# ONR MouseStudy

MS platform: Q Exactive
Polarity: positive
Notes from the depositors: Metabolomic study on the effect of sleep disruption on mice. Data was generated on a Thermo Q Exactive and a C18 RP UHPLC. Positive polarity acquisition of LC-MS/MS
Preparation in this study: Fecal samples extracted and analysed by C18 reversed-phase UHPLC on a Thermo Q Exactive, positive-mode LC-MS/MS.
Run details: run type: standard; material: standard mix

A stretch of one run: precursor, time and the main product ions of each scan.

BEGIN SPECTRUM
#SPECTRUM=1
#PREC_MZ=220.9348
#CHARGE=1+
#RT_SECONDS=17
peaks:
58.066	0.10
90.977	1.00
119.049	0.10
163.039	0.08
166.086	0.20
178.123	0.14
184.097	0.26
END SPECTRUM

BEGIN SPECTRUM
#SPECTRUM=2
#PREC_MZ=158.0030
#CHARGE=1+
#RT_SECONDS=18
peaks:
55.935	0.21
72.938	0.04
78.997	0.09
79.021	0.24
84.960	0.10
88.968	0.07
90.948	0.06
97.008	0.35
106.992	0.50
107.950	0.05
111.968	0.09
116.966	0.07
125.003	1.00
125.961	0.05
128.951	0.25
130.982	0.10
135.945	0.14
144.997	0.05
146.961	0.16
153.956	0.08
END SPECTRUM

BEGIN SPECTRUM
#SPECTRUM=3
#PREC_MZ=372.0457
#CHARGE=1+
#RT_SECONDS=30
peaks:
232.073	0.39
233.077	0.06
260.068	1.00
261.071	0.17
END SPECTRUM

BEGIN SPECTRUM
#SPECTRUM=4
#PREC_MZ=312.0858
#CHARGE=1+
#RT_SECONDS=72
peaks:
59.063	0.05
68.881	0.06
84.960	0.08
85.101	0.08
96.989	0.07
144.090	0.06
174.901	0.11
192.910	0.15
210.055	0.90
211.059	0.07
223.878	0.07
248.900	0.63
254.046	0.46
266.911	0.36
312.085	1.00
END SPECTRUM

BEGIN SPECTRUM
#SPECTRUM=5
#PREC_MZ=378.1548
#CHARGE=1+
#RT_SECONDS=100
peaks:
188.107	0.22
189.114	0.07
228.102	1.00
229.105	0.14
288.122	0.16
302.139	0.10
378.155	0.13
END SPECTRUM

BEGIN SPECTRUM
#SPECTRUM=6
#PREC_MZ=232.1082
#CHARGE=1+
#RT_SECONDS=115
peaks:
84.960	0.11
122.961	0.03
158.928	0.02
160.064	0.05
164.984	0.32
166.982	0.27
173.097	0.02
176.939	0.05
188.995	0.04
190.993	0.06
192.910	0.05
194.940	0.02
197.925	0.01
204.933	0.03
208.955	0.07
210.922	0.01
222.945	0.02
226.967	0.02
232.108	1.00
END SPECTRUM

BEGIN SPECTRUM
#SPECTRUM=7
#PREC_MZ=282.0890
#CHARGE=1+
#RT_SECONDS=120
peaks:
92.050	0.12
108.044	0.29
109.048	0.05
122.071	0.04
124.087	0.60
125.091	0.11
157.015	0.05
158.007	0.43
159.011	0.04
204.044	0.06
205.047	0.12
206.039	1.00
207.043	0.10
213.114	0.07
282.090	0.16
END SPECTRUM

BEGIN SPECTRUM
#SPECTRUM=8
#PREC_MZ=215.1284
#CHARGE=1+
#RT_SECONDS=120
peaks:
213.114	0.14
215.129	1.00
END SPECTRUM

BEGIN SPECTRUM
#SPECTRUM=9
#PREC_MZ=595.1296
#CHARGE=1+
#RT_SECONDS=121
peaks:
91.058	0.11
237.111	0.19
317.047	1.00
318.049	0.14
335.050	0.11
353.062	0.07
356.072	0.04
485.302	0.12
END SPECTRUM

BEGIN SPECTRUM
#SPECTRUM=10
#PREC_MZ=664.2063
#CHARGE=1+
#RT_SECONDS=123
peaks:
137.021	0.05
207.027	0.15
210.089	1.00
211.092	0.12
228.100	0.74
229.103	0.07
324.120	0.09
342.132	0.20
368.112	0.16
386.122	0.76
387.123	0.14
END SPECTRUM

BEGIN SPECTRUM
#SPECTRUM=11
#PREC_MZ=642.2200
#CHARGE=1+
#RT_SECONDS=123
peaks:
124.087	0.13
156.012	0.09
204.044	0.32
279.091	1.00
280.094	0.06
318.096	0.06
459.562	0.04
END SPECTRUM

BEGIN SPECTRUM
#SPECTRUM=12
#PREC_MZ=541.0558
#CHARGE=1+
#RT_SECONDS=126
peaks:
92.049	0.06
108.044	0.17
156.011	1.00
157.015	0.06
271.032	0.62
272.034	0.07
END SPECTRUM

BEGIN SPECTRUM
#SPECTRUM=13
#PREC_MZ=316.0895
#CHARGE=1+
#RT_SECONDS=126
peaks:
92.049	0.05
108.044	0.19
116.028	0.06
156.011	1.00
157.015	0.07
271.031	0.57
272.034	0.09
END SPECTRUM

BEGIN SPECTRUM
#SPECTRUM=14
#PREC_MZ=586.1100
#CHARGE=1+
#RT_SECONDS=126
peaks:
108.044	0.10
116.028	0.04
156.011	0.89
157.015	0.05
271.032	1.00
272.034	0.12
314.995	0.24
END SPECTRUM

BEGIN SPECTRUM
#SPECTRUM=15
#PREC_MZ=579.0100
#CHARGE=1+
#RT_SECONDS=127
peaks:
271.033	0.04
272.000	0.13
290.010	0.06
308.988	0.28
326.988	0.15
345.000	1.00
346.003	0.07
363.011	0.21
END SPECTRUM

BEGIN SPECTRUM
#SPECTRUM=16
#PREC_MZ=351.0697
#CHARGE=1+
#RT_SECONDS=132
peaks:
90.977	0.05
173.095	0.18
205.085	0.67
206.088	0.07
287.107	0.04
351.069	1.00
END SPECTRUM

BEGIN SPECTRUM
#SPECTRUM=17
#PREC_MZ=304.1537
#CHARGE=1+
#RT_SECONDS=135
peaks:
51.007	0.02
84.960	0.03
90.977	0.36
91.074	0.02
215.901	0.04
217.111	0.03
226.894	0.06
253.880	0.21
258.112	0.03
276.122	0.23
277.127	0.03
280.868	0.05
304.154	1.00
END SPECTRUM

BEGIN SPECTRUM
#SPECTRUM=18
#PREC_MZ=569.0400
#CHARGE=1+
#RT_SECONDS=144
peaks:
92.049	0.05
108.044	0.19
156.011	1.00
157.015	0.07
285.020	0.59
286.023	0.08
END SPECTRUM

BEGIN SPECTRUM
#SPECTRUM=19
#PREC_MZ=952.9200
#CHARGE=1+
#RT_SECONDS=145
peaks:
66.986	0.06
91.929	0.14
130.052	0.06
272.201	0.08
307.002	0.09
328.984	0.62
330.983	0.15
644.934	0.66
645.939	0.61
646.934	1.00
647.938	0.16
664.940	0.08
699.745	0.08
943.047	0.08
END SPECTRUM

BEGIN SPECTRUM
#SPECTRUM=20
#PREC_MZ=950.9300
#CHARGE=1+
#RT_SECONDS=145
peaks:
180.847	0.05
307.002	0.07
328.983	0.40
439.219	0.05
548.283	0.05
644.936	1.00
645.941	0.17
662.939	0.07
END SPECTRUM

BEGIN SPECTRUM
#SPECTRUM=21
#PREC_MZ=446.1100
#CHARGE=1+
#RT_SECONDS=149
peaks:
91.057	0.01
122.096	0.02
132.135	0.01
135.104	0.05
152.107	0.05
162.092	0.05
163.098	0.01
225.139	0.05
241.133	0.01
253.134	0.09
254.141	0.09
257.093	0.02
269.129	0.09
285.123	0.05
286.131	0.26
287.134	0.05
418.075	0.02
446.105	1.00
END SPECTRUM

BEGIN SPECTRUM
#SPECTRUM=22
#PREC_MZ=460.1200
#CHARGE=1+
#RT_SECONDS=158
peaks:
66.043	0.05
78.878	0.06
405.786	0.08
429.102	1.00
430.107	0.10
460.120	0.80
END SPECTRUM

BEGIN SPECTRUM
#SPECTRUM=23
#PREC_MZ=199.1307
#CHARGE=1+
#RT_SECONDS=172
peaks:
55.935	0.15
70.958	0.06
72.937	0.04
74.097	0.17
88.969	0.22
90.948	0.05
100.076	0.06
106.992	0.18
107.950	0.11
125.003	0.31
125.961	0.15
128.951	1.00
135.945	0.34
146.961	0.59
153.956	0.20
158.003	0.18
158.961	0.35
176.013	0.09
176.970	0.14
199.130	0.25
END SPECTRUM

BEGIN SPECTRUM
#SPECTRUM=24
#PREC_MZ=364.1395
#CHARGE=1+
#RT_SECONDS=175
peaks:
57.070	0.34
80.948	0.06
90.977	0.12
135.003	0.07
149.023	0.26
176.106	0.09
216.102	0.30
217.109	0.07
222.113	0.10
250.110	0.07
290.102	0.25
364.140	1.00
END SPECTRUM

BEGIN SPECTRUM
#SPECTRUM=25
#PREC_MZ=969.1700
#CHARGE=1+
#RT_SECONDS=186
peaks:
349.028	0.11
355.049	0.06
366.994	0.04
367.038	0.75
368.041	0.14
385.049	1.00
386.053	0.16
659.100	0.42
660.104	0.06
END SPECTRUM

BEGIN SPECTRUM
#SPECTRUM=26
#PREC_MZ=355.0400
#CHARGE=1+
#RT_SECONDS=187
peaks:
91.058	0.02
101.029	0.02
155.068	0.03
156.076	0.03
169.070	0.02
308.898	0.02
311.082	0.03
347.024	0.02
355.045	1.00
END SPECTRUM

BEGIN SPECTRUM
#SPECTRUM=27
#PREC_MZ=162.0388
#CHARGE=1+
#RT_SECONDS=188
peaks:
80.945	0.19
84.960	0.09
98.956	0.06
116.966	0.30
137.987	0.06
138.986	0.08
139.982	1.00
END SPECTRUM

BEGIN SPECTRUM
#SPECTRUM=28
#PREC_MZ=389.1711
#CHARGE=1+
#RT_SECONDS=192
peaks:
298.071	0.14
316.081	1.00
317.085	0.21
344.113	0.17
END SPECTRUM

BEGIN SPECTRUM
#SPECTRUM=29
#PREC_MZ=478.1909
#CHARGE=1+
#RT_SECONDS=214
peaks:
80.948	0.08
90.977	0.06
200.107	0.08
202.925	0.07
277.132	0.09
291.149	0.12
292.156	0.76
293.162	0.28
311.186	0.08
323.139	0.16
324.145	0.11
369.741	0.07
418.196	0.08
478.192	1.00
END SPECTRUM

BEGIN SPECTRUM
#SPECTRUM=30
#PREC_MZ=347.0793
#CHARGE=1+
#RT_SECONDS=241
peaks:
80.948	0.40
90.977	0.09
184.014	0.04
220.828	0.05
256.061	0.25
274.071	0.59
302.103	0.07
347.078	1.00
END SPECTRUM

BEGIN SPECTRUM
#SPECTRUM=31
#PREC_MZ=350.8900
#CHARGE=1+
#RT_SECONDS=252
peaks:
80.948	0.07
90.977	1.00
282.906	0.34
286.220	0.08
330.210	0.07
334.106	0.15
END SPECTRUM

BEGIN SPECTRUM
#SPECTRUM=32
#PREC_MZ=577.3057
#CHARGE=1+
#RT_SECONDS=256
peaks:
91.054	0.10
233.133	0.21
278.160	0.04
278.190	1.00
279.194	0.20
END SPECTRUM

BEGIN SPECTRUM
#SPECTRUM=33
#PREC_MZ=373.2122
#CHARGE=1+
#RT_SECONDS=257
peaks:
74.097	1.00
80.948	0.05
90.977	0.17
91.057	0.04
142.009	0.04
268.097	0.59
269.100	0.07
286.107	0.23
300.124	0.05
END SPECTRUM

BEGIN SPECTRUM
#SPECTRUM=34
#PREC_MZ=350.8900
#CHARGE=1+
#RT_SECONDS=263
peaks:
90.977	1.00
220.935	0.08
282.233	0.08
282.905	0.13
334.104	0.15
END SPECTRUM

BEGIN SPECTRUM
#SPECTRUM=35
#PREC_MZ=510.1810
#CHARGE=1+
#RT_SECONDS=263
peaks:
71.102	0.06
80.948	0.09
87.950	0.07
106.045	0.07
125.921	0.06
200.107	0.07
202.124	0.09
277.132	0.13
291.149	0.40
292.157	0.79
293.162	0.25
323.140	0.46
324.144	0.14
425.821	0.09
466.450	0.07
510.180	1.00
END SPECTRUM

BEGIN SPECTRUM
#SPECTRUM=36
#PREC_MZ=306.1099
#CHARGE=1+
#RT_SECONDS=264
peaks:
66.023	0.02
90.977	0.22
107.967	0.03
135.114	0.03
192.775	0.03
197.842	0.03
306.109	1.00
END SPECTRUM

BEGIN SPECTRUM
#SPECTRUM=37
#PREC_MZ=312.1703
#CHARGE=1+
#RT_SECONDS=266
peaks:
84.960	0.06
192.911	0.06
210.092	0.06
220.905	0.04
248.900	0.18
266.081	1.00
266.912	0.06
267.084	0.15
267.112	0.94
268.115	0.18
284.092	0.63
285.095	0.13
288.927	0.05
END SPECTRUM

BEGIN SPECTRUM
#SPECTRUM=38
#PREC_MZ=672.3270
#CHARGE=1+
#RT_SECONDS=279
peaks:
268.097	1.00
269.100	0.16
286.107	0.20
314.138	0.35
315.141	0.07
END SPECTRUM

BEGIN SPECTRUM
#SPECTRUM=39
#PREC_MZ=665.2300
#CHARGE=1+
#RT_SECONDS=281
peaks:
336.120	0.21
337.124	0.05
352.094	1.00
353.097	0.18
END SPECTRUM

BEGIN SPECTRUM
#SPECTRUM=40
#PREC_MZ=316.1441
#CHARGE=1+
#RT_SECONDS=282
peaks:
268.096	0.14
269.100	1.00
270.102	0.17
287.110	0.15
END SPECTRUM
